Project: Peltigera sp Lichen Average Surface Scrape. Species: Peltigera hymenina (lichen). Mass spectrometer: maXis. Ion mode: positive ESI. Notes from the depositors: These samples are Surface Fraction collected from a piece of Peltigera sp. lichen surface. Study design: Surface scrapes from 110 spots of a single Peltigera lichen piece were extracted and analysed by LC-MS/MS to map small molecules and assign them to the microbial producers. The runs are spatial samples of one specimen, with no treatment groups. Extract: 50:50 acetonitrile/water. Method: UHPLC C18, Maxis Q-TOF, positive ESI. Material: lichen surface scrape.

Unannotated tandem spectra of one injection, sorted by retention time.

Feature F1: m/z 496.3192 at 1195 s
90.9903/53 158.9634/59 226.9491/100 362.9251/51 373.7114/51 455.2855/42 455.3168/62 485.3368/42 493.8405/42 494.5575/59

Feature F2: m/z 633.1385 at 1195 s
173.0739/5 226.9490/12 355.0671/6 357.0653/6 362.9260/8 409.2688/5 430.9171/11 631.1923/8 631.4503/17 633.1480/100

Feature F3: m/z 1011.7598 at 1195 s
226.9454/4 430.9114/3 509.3960/11 510.4050/5 523.3724/4 524.3783/7 525.3699/100 526.3715/37 527.3682/13 1009.6561/3

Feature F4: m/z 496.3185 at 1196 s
49.9211/23 158.9639/21 203.1738/27 209.8839/21 217.1047/24 226.9504/100 362.9247/51 412.9736/23 466.2955/22 494.5627/60

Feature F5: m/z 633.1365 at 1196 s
158.9657/62 173.0736/39 226.9538/100 299.0738/46 362.9272/53 430.9194/62 431.9171/40 509.4046/40 569.6403/35 631.4310/99

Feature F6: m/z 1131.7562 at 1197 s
158.9632/19 509.3963/100 510.4001/36 511.4000/6 640.5062/5 643.5164/5 645.3690/51 646.3729/21 647.3776/11 995.7959/6

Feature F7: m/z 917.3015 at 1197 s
158.9645/18 226.9508/100 227.9565/10 261.1218/9 294.9425/9 362.9198/19 430.9136/88 431.9146/12 432.9162/10 509.3940/12

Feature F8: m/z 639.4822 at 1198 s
109.1018/68 120.9868/66 121.0941/60 157.0828/61 173.0838/60 226.9533/98 442.2029/76 509.3945/100 510.4039/90 637.4713/59

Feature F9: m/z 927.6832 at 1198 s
226.9474/10 261.1277/12 261.1763/3 371.1612/6 441.2968/100 442.3016/29 443.3018/8 509.3968/13 510.4011/6 925.6420/26

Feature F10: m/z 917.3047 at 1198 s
158.9588/18 226.9506/90 227.9565/9 294.9280/15 362.9230/26 363.9324/8 430.9107/100 431.9157/19 509.3998/13 695.5179/10

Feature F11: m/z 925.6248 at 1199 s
226.9532/5 261.1299/17 419.3211/4 437.3336/4 441.2964/100 442.2983/26 443.3015/8 482.7216/4 509.3911/18 921.9999/6

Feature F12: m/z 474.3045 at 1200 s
232.1183/85 342.0137/74 351.7068/87 368.0663/70 375.9744/85 415.3871/69 449.0971/70 450.2155/69 459.4221/85 472.3000/100
